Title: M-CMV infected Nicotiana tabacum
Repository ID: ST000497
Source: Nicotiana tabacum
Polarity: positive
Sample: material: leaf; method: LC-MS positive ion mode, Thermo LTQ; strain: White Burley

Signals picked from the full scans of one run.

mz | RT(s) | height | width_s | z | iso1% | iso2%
710.5 | 193 | 1.3e4 | 2 | - | - | -
999.7 | 193 | 1.3e4 | 4 | - | - | -
155.1 | 193 | 1.3e4 | 36 | - | - | -
945.3 | 193 | 1.1e4 | 2 | 1 | 65 | -
704.2 | 193 | 4.9e4 | 2 | 1 | 33 | 14
348.2 | 193 | 2.6e4 | 2 | 1 | 22 | -
517.2 | 193 | 2.0e4 | 4 | - | - | -
262.2 | 193 | 1.7e4 | 3 | - | - | -
449.7 | 193 | 5.3e4 | 2 | - | - | -
171.2 | 193 | 2.1e4 | 36 | - | - | -
507.2 | 193 | 9.9e3 | 2 | - | - | -
439.4 | 194 | 3.6e4 | 2 | 1 | 25 | -
540.2 | 194 | 3.5e4 | 2 | 1 | 43 | -
855.3 | 194 | 2.5e4 | 2 | 1 | 39 | 26
449.0 | 194 | 2.2e4 | 2 | - | - | -
298.2 | 194 | 1.2e4 | 2 | - | - | -
359.2 | 194 | 1.1e4 | 5 | - | - | -
248.2 | 194 | 9.6e3 | 9 | - | - | -
545.4 | 194 | 9.0e3 | 2 | 1 | 57 | -
685.7 | 194 | 2.3e4 | 2 | 1 | 54 | -
516.8 | 194 | 1.7e4 | 5 | - | - | -
700.1 | 195 | 2.7e4 | 2 | 1 | 34 | -
500.0 | 195 | 1.1e4 | 2 | - | - | -
297.4 | 195 | 9.8e3 | 4 | - | - | -
422.2 | 195 | 8.8e3 | 3 | - | - | -
296.3 | 195 | 2.6e4 | 2 | - | - | -
295.3 | 195 | 2.1e4 | 3 | - | - | -
214.1 | 195 | 1.8e4 | 2 | - | - | -
397.2 | 195 | 1.2e4 | 3 | - | - | -
511.5 | 195 | 1.2e4 | 4 | - | - | -
516.3 | 196 | 2.2e4 | 3 | - | - | -
400.2 | 196 | 2.1e4 | 3 | - | - | -
231.2 | 196 | 1.7e4 | 3 | - | - | -
405.3 | 196 | 1.6e4 | 3 | - | - | -
94.1 | 196 | 1.6e4 | 48 | - | - | -
489.4 | 196 | 1.3e4 | 2 | - | - | -
492.4 | 196 | 1.0e4 | 2 | - | - | -
423.3 | 196 | 3.2e4 | 4 | 1 | 23 | -
194.2 | 196 | 2.4e4 | 11 | - | - | -
365.3 | 196 | 1.2e4 | 2 | - | - | -
493.4 | 196 | 1.2e4 | 2 | - | - | -
520.4 | 197 | 4.3e4 | 2 | 1 | 29 | -
226.2 | 197 | 2.7e4 | 4 | - | - | -
539.6 | 197 | 1.0e4 | 2 | - | - | -
337.3 | 197 | 9.6e3 | 6 | - | - | -
540.2 | 197 | 4.3e4 | 2 | 1 | 36 | 13
463.6 | 197 | 2.0e4 | 2 | 1 | 40 | -
121.1 | 197 | 1.1e4 | 10 | - | - | -
545.4 | 197 | 1.0e4 | 2 | - | - | -
268.2 | 198 | 4.0e4 | 3 | 1 | 25 | -
438.0 | 198 | 2.5e4 | 3 | - | - | -
462.5 | 198 | 2.0e4 | 2 | - | - | -
86.3 | 198 | 2.0e4 | 6 | - | - | -
519.1 | 198 | 1.9e4 | 3 | - | - | -
346.3 | 198 | 1.4e4 | 3 | - | - | -
273.3 | 198 | 1.4e4 | 3 | - | - | -
332.3 | 198 | 1.2e4 | 3 | - | - | -
421.1 | 198 | 1.2e4 | 2 | - | - | -
341.3 | 198 | 1.1e4 | 4 | - | - | -
524.4 | 198 | 1.1e4 | 2 | - | - | -
404.2 | 198 | 9.6e3 | 4 | - | - | -
350.2 | 198 | 8.9e3 | 4 | - | - | -
644.2 | 198 | 3.6e4 | 2 | 1 | 40 | 8
458.4 | 198 | 2.2e4 | 2 | - | - | -
461.7 | 198 | 1.5e4 | 2 | - | - | -
250.1 | 198 | 9.7e3 | 4 | - | - | -
247.2 | 199 | 2.0e4 | 2 | - | - | -
374.2 | 199 | 3.6e4 | 3 | 1 | 25 | -
254.2 | 199 | 1.5e4 | 2 | - | - | -
222.1 | 199 | 1.3e4 | 7 | - | - | -
379.3 | 199 | 1.1e4 | 3 | - | - | -
441.9 | 199 | 9.6e3 | 6 | - | - | -
294.2 | 200 | 1.0e4 | 4 | - | - | -
663.2 | 200 | 1.0e4 | 4 | 1 | 64 | -
338.0 | 200 | 2.9e4 | 2 | 1 | 30 | -
406.3 | 200 | 1.5e4 | 2 | - | - | -
302.2 | 201 | 5.0e4 | 2 | - | - | -
837.7 | 201 | 3.7e4 | 4 | - | - | -
307.2 | 201 | 3.3e4 | 3 | 1 | 28 | -
726.6 | 201 | 1.5e4 | 2 | - | - | -
705.2 | 201 | 1.5e4 | 1 | - | - | -
710.4 | 201 | 1.3e4 | 2 | - | - | -
255.2 | 201 | 1.2e4 | 5 | - | - | -
429.3 | 201 | 1.1e4 | 4 | - | - | -
315.2 | 202 | 9.7e3 | 3 | - | - | -
215.2 | 202 | 2.5e4 | 2 | - | - | -
685.7 | 202 | 2.0e4 | 3 | 1 | 62 | -
129.1 | 202 | 2.1e4 | 18 | - | - | -
520.1 | 202 | 2.0e4 | 2 | 1 | 29 | -
260.2 | 202 | 1.6e4 | 2 | - | - | -
233.3 | 202 | 1.5e4 | 3 | - | - | -
838.7 | 202 | 1.5e4 | 4 | - | - | -
430.4 | 202 | 1.2e4 | 4 | - | - | -
473.5 | 203 | 4.1e4 | 2 | 1 | 38 | 9
564.5 | 203 | 2.8e4 | 2 | - | - | -
268.1 | 203 | 1.5e4 | 2 | - | - | -
262.2 | 203 | 1.4e4 | 2 | - | - | -
228.2 | 203 | 1.3e4 | 3 | - | - | -
427.4 | 203 | 1.1e4 | 8 | - | - | -
343.3 | 203 | 3.1e4 | 2 | - | - | -
869.8 | 203 | 2.0e4 | 3 | 1 | 59 | -
92.3 | 203 | 1.6e4 | 5 | - | - | -
229.1 | 203 | 1.5e4 | 3 | - | - | -
345.4 | 203 | 1.4e4 | 2 | - | - | -
444.0 | 203 | 1.2e4 | 3 | - | - | -
727.4 | 203 | 1.0e4 | 2 | 1 | 67 | -
340.2 | 203 | 9.7e3 | 3 | - | - | -
445.3 | 203 | 9.7e3 | 7 | - | - | -
270.2 | 204 | 3.4e4 | 3 | - | - | -
116.0 | 204 | 2.6e4 | 55 | - | - | -
411.4 | 204 | 1.6e4 | 2 | - | - | -
272.2 | 204 | 1.6e4 | 4 | - | - | -
443.5 | 204 | 1.0e4 | 5 | - | - | -
463.2 | 204 | 9.7e3 | 12 | - | - | -
257.2 | 204 | 9.4e3 | 4 | - | - | -
431.4 | 204 | 9.2e3 | 4 | - | - | -
381.4 | 204 | 2.5e4 | 2 | - | - | -
252.2 | 204 | 1.4e4 | 2 | - | - | -
449.4 | 204 | 1.2e4 | 3 | 1 | 44 | -
544.4 | 204 | 1.1e4 | 2 | 1 | 40 | -
857.3 | 204 | 1.0e4 | 4 | - | - | -
908.6 | 204 | 1.0e4 | 3 | - | - | -
329.4 | 204 | 9.5e3 | 4 | - | - | -
718.2 | 204 | 9.1e3 | 3 | - | - | -
538.2 | 205 | 2.6e4 | 2 | 1 | 42 | 14
357.3 | 205 | 1.6e4 | 2 | - | - | -
539.1 | 205 | 1.2e4 | 4 | 1 | 31 | -
535.0 | 205 | 1.0e4 | 3 | - | - | -
449.2 | 205 | 9.9e3 | 3 | - | - | -
543.3 | 205 | 9.7e3 | 2 | - | - | -
552.2 | 205 | 1.8e4 | 2 | 1 | 43 | -
246.1 | 205 | 1.7e4 | 3 | - | - | -
536.2 | 205 | 1.4e4 | 5 | - | - | -
412.4 | 205 | 1.1e4 | 8 | - | - | -
550.9 | 206 | 1.2e4 | 2 | - | - | -
573.5 | 206 | 1.2e4 | 3 | 1 | 34 | -
722.5 | 206 | 1.0e4 | 3 | - | - | -
385.3 | 206 | 8.9e3 | 2 | - | - | -
700.1 | 206 | 1.3e4 | 3 | 1 | 38 | -
303.5 | 206 | 3.4e4 | 4 | - | - | -
926.3 | 206 | 2.3e4 | 2 | 1 | 56 | -
688.3 | 206 | 1.0e4 | 3 | 1 | 44 | -
283.2 | 206 | 8.9e3 | 6 | - | - | -
173.1 | 207 | 4.3e4 | 2 | - | - | -
389.3 | 207 | 2.4e4 | 2 | 1 | 39 | -
442.7 | 207 | 1.3e4 | 4 | - | - | -
325.3 | 207 | 1.3e4 | 2 | - | - | -
258.1 | 207 | 1.2e4 | 11 | - | - | -
312.4 | 207 | 9.6e3 | 4 | - | - | -
223.2 | 207 | 1.6e4 | 21 | - | - | -
191.1 | 207 | 1.3e4 | 17 | - | - | -
214.1 | 208 | 5.2e4 | 2 | - | - | -
175.1 | 208 | 1.8e4 | 3 | - | - | -
313.2 | 208 | 1.8e4 | 2 | - | - | -
310.2 | 208 | 1.1e4 | 19 | - | - | -
313.5 | 208 | 2.4e4 | 3 | - | - | -
608.5 | 208 | 1.6e4 | 2 | 1 | 57 | -
508.3 | 208 | 9.2e3 | 2 | - | - | -
146.1 | 209 | 1.6e4 | 10 | - | - | -
465.8 | 209 | 9.4e3 | 8 | - | - | -
361.3 | 209 | 2.3e4 | 2 | - | - | -
407.3 | 209 | 1.5e4 | 3 | 1 | 44 | -
383.3 | 209 | 1.3e4 | 2 | - | - | -
726.6 | 209 | 1.3e4 | 2 | 1 | 45 | 29
378.2 | 209 | 1.1e4 | 3 | - | - | -
384.2 | 209 | 1.0e4 | 5 | - | - | -
377.3 | 209 | 9.8e3 | 3 | - | - | -
482.1 | 210 | 4.8e4 | 2 | 1 | 27 | -
487.4 | 210 | 4.4e4 | 2 | 1 | 27 | 12
232.1 | 210 | 2.4e4 | 3 | - | - | -
284.1 | 210 | 1.2e4 | 5 | - | - | -
285.2 | 210 | 1.1e4 | 3 | - | - | -
362.4 | 210 | 1.1e4 | 2 | - | - | -
538.1 | 211 | 3.3e4 | 2 | 1 | 38 | -
537.3 | 211 | 1.6e4 | 3 | - | - | -
347.3 | 211 | 1.3e4 | 3 | - | - | -
92.1 | 211 | 1.1e4 | 11 | - | - | -
441.1 | 211 | 8.9e3 | 3 | - | - | -
331.3 | 211 | 2.0e4 | 2 | - | - | -
80.2 | 211 | 1.4e4 | 13 | - | - | -
746.7 | 211 | 1.3e4 | 2 | - | - | -
580.9 | 211 | 1.0e4 | 3 | - | - | -
394.3 | 211 | 1.0e4 | 3 | - | - | -
666.6 | 211 | 4.3e4 | 1 | - | - | -
778.4 | 211 | 1.3e4 | 1 | - | - | -
231.4 | 211 | 1.2e4 | 8 | - | - | -
393.5 | 211 | 1.0e4 | 3 | - | - | -
395.3 | 211 | 1.0e4 | 5 | - | - | -
128.1 | 211 | 9.6e3 | 7 | - | - | -
305.2 | 212 | 4.3e4 | 3 | - | - | -
292.3 | 212 | 1.5e4 | 3 | - | - | -
233.3 | 212 | 1.4e4 | 8 | - | - | -
350.2 | 212 | 8.9e3 | 3 | - | - | -
344.3 | 213 | 3.2e4 | 2 | 1 | 34 | 28
216.2 | 213 | 1.9e4 | 3 | - | - | -
309.3 | 213 | 1.4e4 | 22 | - | - | -
475.5 | 213 | 1.3e4 | 3 | - | - | -
453.4 | 213 | 1.1e4 | 5 | - | - | -
335.3 | 213 | 2.7e4 | 2 | - | - | -
468.2 | 213 | 2.6e4 | 2 | - | - | -
306.2 | 213 | 1.6e4 | 5 | - | - | -
518.2 | 214 | 3.4e4 | 2 | - | - | -
157.1 | 214 | 2.3e4 | 21 | - | - | -
485.4 | 214 | 1.4e4 | 2 | - | - | -
119.0 | 214 | 1.3e4 | 18 | - | - | -
480.3 | 214 | 9.2e3 | 3 | - | - | -
841.4 | 214 | 3.8e4 | 2 | 1 | 41 | 14
839.3 | 214 | 3.7e4 | 2 | 1 | 40 | -
178.2 | 214 | 2.5e4 | 4 | - | - | -
523.4 | 214 | 2.0e4 | 2 | 1 | 49 | -
347.2 | 214 | 2.0e4 | 2 | - | - | -
299.2 | 215 | 2.2e4 | 2 | - | - | -
355.3 | 215 | 2.1e4 | 2 | - | - | -
294.4 | 215 | 1.7e4 | 3 | - | - | -
293.4 | 215 | 1.1e4 | 5 | - | - | -
166.2 | 215 | 5.6e4 | 2 | - | - | -
449.0 | 215 | 4.5e4 | 3 | - | - | -
612.9 | 215 | 3.0e4 | 2 | - | - | -
450.1 | 215 | 2.9e4 | 3 | - | - | -
610.2 | 215 | 2.7e4 | 4 | - | - | -
580.2 | 215 | 2.4e4 | 2 | 1 | 50 | -
406.2 | 215 | 1.6e4 | 2 | - | - | -
512.0 | 215 | 1.4e4 | 3 | - | - | -
419.3 | 215 | 1.3e4 | 4 | - | - | -
320.3 | 215 | 1.3e4 | 3 | - | - | -
618.2 | 215 | 1.2e4 | 3 | - | - | -
461.4 | 215 | 1.1e4 | 3 | - | - | -
503.2 | 215 | 1.0e4 | 3 | - | - | -
679.2 | 215 | 9.5e3 | 3 | - | - | -
472.2 | 215 | 9.1e3 | 3 | - | - | -
683.5 | 215 | 8.9e3 | 3 | - | - | -
595.2 | 216 | 4.1e4 | 2 | - | - | -
596.2 | 216 | 3.5e4 | 3 | - | - | -
594.2 | 216 | 3.5e4 | 3 | - | - | -
417.3 | 216 | 3.3e4 | 3 | 1 | 36 | -
517.5 | 216 | 3.2e4 | 4 | - | - | -
338.3 | 216 | 3.1e4 | 2 | - | - | -
411.4 | 216 | 2.4e4 | 1 | - | - | -
333.3 | 216 | 2.3e4 | 3 | - | - | -
512.3 | 216 | 1.6e4 | 4 | - | - | -
452.1 | 216 | 1.3e4 | 4 | - | - | -
339.3 | 216 | 1.2e4 | 4 | - | - | -
797.8 | 216 | 1.1e4 | 4 | - | - | -
548.2 | 216 | 8.8e3 | 5 | - | - | -
611.0 | 216 | 5.1e4 | 2 | - | - | -
337.2 | 216 | 4.4e4 | 2 | - | - | -
612.1 | 216 | 4.3e4 | 3 | - | - | -
165.2 | 216 | 4.2e4 | 4 | - | - | -
597.1 | 216 | 3.6e4 | 3 | 1 | 41 | -
227.9 | 216 | 2.8e4 | 1 | - | - | -
220.1 | 216 | 2.5e4 | 3 | - | - | -
379.4 | 216 | 2.4e4 | 3 | - | - | -
600.7 | 216 | 2.2e4 | 2 | 1 | 24 | -
327.4 | 216 | 2.2e4 | 1 | - | - | -
316.2 | 216 | 2.2e4 | 3 | - | - | -
614.2 | 216 | 1.9e4 | 3 | - | - | -
362.0 | 216 | 1.8e4 | 2 | - | - | -
380.0 | 216 | 1.8e4 | 1 | - | - | -
286.4 | 216 | 1.8e4 | 2 | - | - | -
253.4 | 216 | 1.8e4 | 2 | - | - | -
254.5 | 216 | 1.7e4 | 3 | - | - | -
352.3 | 216 | 1.7e4 | 2 | - | - | -
314.2 | 216 | 1.6e4 | 2 | - | - | -
289.2 | 216 | 1.4e4 | 2 | - | - | -
727.7 | 216 | 1.4e4 | 2 | - | - | -
424.2 | 216 | 1.2e4 | 4 | - | - | -
354.3 | 216 | 1.0e4 | 9 | - | - | -
323.6 | 216 | 9.5e3 | 4 | - | - | -
688.3 | 216 | 9.5e3 | 3 | - | - | -
415.3 | 216 | 5.5e4 | 2 | - | - | -
447.2 | 216 | 5.4e4 | 3 | - | - | -
517.1 | 216 | 5.0e4 | 2 | - | - | -
414.4 | 216 | 5.0e4 | 2 | - | - | -
234.9 | 216 | 5.0e4 | 2 | - | - | -
449.3 | 216 | 4.7e4 | 2 | - | - | -
381.3 | 216 | 3.3e4 | 2 | - | - | -
331.2 | 216 | 3.3e4 | 2 | - | - | -
416.2 | 216 | 3.2e4 | 2 | - | - | -
226.2 | 216 | 2.7e4 | 3 | - | - | -
593.3 | 216 | 2.6e4 | 4 | - | - | -
332.2 | 216 | 2.4e4 | 2 | - | - | -
376.2 | 216 | 2.3e4 | 4 | - | - | -
399.2 | 216 | 2.1e4 | 1 | - | - | -
451.1 | 216 | 2.1e4 | 3 | - | - | -
516.1 | 216 | 1.9e4 | 2 | - | - | -
404.3 | 216 | 1.9e4 | 3 | - | - | -
565.4 | 216 | 1.9e4 | 2 | - | - | -
617.4 | 216 | 1.8e4 | 2 | - | - | -
359.2 | 216 | 1.6e4 | 3 | - | - | -
311.2 | 216 | 1.6e4 | 4 | - | - | -
407.3 | 216 | 1.6e4 | 3 | 1 | 35 | -
578.5 | 216 | 1.5e4 | 3 | - | - | -
363.0 | 216 | 1.4e4 | 2 | - | - | -
221.1 | 216 | 1.4e4 | 3 | - | - | -
460.4 | 216 | 1.2e4 | 4 | - | - | -
395.1 | 216 | 1.2e4 | 3 | - | - | -
609.3 | 216 | 1.1e4 | 3 | - | - | -
532.5 | 216 | 1.1e4 | 2 | - | - | -
275.3 | 216 | 1.1e4 | 4 | - | - | -
538.3 | 216 | 1.0e4 | 3 | - | - | -
715.8 | 216 | 9.7e3 | 3 | - | - | -
510.7 | 216 | 9.6e3 | 6 | - | - | -
822.2 | 216 | 9.5e3 | 3 | - | - | -
494.2 | 216 | 8.8e3 | 4 | - | - | -
445.1 | 217 | 5.5e4 | 2 | - | - | -
413.4 | 217 | 3.4e4 | 3 | - | - | -
579.3 | 217 | 3.4e4 | 2 | - | - | -
405.2 | 217 | 3.0e4 | 2 | - | - | -
409.3 | 217 | 3.0e4 | 2 | - | - | -
430.5 | 217 | 2.7e4 | 2 | 1 | 33 | -
420.3 | 217 | 2.6e4 | 3 | 1 | 39 | -
616.5 | 217 | 2.5e4 | 3 | - | - | -
340.3 | 217 | 2.3e4 | 2 | - | - | -
444.2 | 217 | 2.2e4 | 2 | - | - | -
651.2 | 217 | 1.8e4 | 2 | - | - | -
342.3 | 217 | 1.5e4 | 5 | - | - | -
818.3 | 217 | 1.5e4 | 2 | 1 | 81 | -
473.5 | 217 | 1.4e4 | 3 | - | - | -
623.3 | 217 | 1.4e4 | 3 | - | - | -
474.5 | 217 | 1.3e4 | 2 | - | - | -
759.6 | 217 | 1.2e4 | 4 | - | - | -
443.0 | 217 | 1.1e4 | 4 | - | - | -
582.0 | 217 | 1.1e4 | 4 | - | - | -
248.2 | 217 | 1.1e4 | 5 | - | - | -
353.4 | 217 | 1.0e4 | 4 | - | - | -
330.1 | 217 | 3.3e4 | 3 | - | - | -
487.5 | 217 | 2.6e4 | 2 | 1 | 28 | -
140.2 | 217 | 2.1e4 | 2 | - | - | -
388.4 | 217 | 1.1e4 | 5 | - | - | -
592.3 | 217 | 1.0e4 | 3 | - | - | -
469.4 | 217 | 9.5e3 | 4 | - | - | -
429.3 | 217 | 9.2e3 | 3 | - | - | -
357.3 | 218 | 4.0e4 | 2 | 1 | 18 | -
482.3 | 218 | 2.5e4 | 2 | 1 | 33 | 15
260.2 | 218 | 2.5e4 | 2 | - | - | -
174.2 | 218 | 2.0e4 | 4 | - | - | -
298.1 | 218 | 1.9e4 | 2 | - | - | -
285.2 | 218 | 1.7e4 | 2 | - | - | -
472.3 | 218 | 1.3e4 | 2 | - | - | -
481.3 | 218 | 1.3e4 | 4 | - | - | -
467.4 | 218 | 1.1e4 | 5 | - | - | -
336.1 | 218 | 9.6e3 | 2 | - | - | -
698.3 | 218 | 9.2e3 | 3 | - | - | -
863.6 | 218 | 4.6e4 | 2 | 1 | 42 | -
722.5 | 218 | 3.5e4 | 2 | 1 | 24 | -
225.2 | 219 | 2.5e4 | 4 | - | - | -
343.3 | 219 | 1.4e4 | 4 | - | - | -
461.6 | 219 | 9.3e3 | 6 | - | - | -
327.3 | 220 | 3.2e4 | 2 | 1 | 29 | -
299.2 | 220 | 2.3e4 | 2 | - | - | -
303.5 | 220 | 1.9e4 | 9 | - | - | -
306.3 | 220 | 1.7e4 | 2 | - | - | -
364.2 | 220 | 1.0e4 | 2 | - | - | -
526.4 | 220 | 1.0e4 | 3 | - | - | -
459.4 | 220 | 9.4e3 | 7 | - | - | -
277.1 | 220 | 9.1e3 | 7 | - | - | -
541.4 | 220 | 1.8e4 | 3 | 1 | 33 | -
325.3 | 220 | 1.2e4 | 3 | - | - | -
334.2 | 220 | 1.1e4 | 3 | - | - | -
751.3 | 220 | 1.1e4 | 2 | - | - | -
755.6 | 220 | 1.0e4 | 1 | - | - | -
356.4 | 220 | 8.9e3 | 3 | - | - | -
411.4 | 221 | 1.7e4 | 2 | - | - | -
406.2 | 221 | 1.1e4 | 3 | - | - | -
412.5 | 221 | 9.7e3 | 3 | - | - | -
845.5 | 221 | 3.1e4 | 2 | 1 | 40 | 10
132.1 | 221 | 1.3e4 | 9 | - | - | -
543.5 | 221 | 1.2e4 | 5 | - | - | -
456.3 | 221 | 1.0e4 | 3 | - | - | -
480.1 | 221 | 9.4e3 | 6 | - | - | -
379.3 | 222 | 2.5e4 | 2 | - | - | -
378.2 | 222 | 2.1e4 | 2 | - | - | -
380.0 | 222 | 1.6e4 | 2 | - | - | -
388.2 | 222 | 1.4e4 | 3 | - | - | -
230.2 | 222 | 1.3e4 | 7 | - | - | -
415.4 | 222 | 1.3e4 | 4 | - | - | -
936.8 | 222 | 1.1e4 | 3 | - | - | -
376.4 | 222 | 1.1e4 | 4 | - | - | -
377.3 | 222 | 9.7e3 | 2 | - | - | -
162.0 | 222 | 1.6e4 | 2 | - | - | -
686.3 | 222 | 1.3e4 | 3 | 1 | 60 | -
472.4 | 222 | 1.1e4 | 3 | - | - | -
145.1 | 223 | 2.4e4 | 21 | - | - | -
890.5 | 223 | 1.8e4 | 2 | 1 | 44 | -
821.2 | 223 | 1.3e4 | 3 | - | - | -
276.2 | 223 | 1.3e4 | 2 | - | - | -
125.1 | 223 | 1.1e4 | 34 | - | - | -
92.1 | 223 | 1.1e4 | 7 | - | - | -
659.3 | 223 | 2.7e4 | 2 | 1 | 38 | -
156.2 | 223 | 8.8e3 | 17 | - | - | -
273.2 | 224 | 1.1e4 | 7 | - | - | -
636.2 | 224 | 9.8e3 | 2 | - | - | -
468.2 | 224 | 1.8e4 | 2 | - | - | -
470.4 | 224 | 1.1e4 | 3 | - | - | -
473.5 | 224 | 9.8e3 | 4 | - | - | -
521.4 | 225 | 2.8e4 | 3 | - | - | -
272.0 | 225 | 1.9e4 | 7 | - | - | -
546.5 | 225 | 1.0e4 | 3 | - | - | -
209.1 | 225 | 3.5e4 | 3 | - | - | -
370.5 | 225 | 2.9e4 | 4 | - | - | -
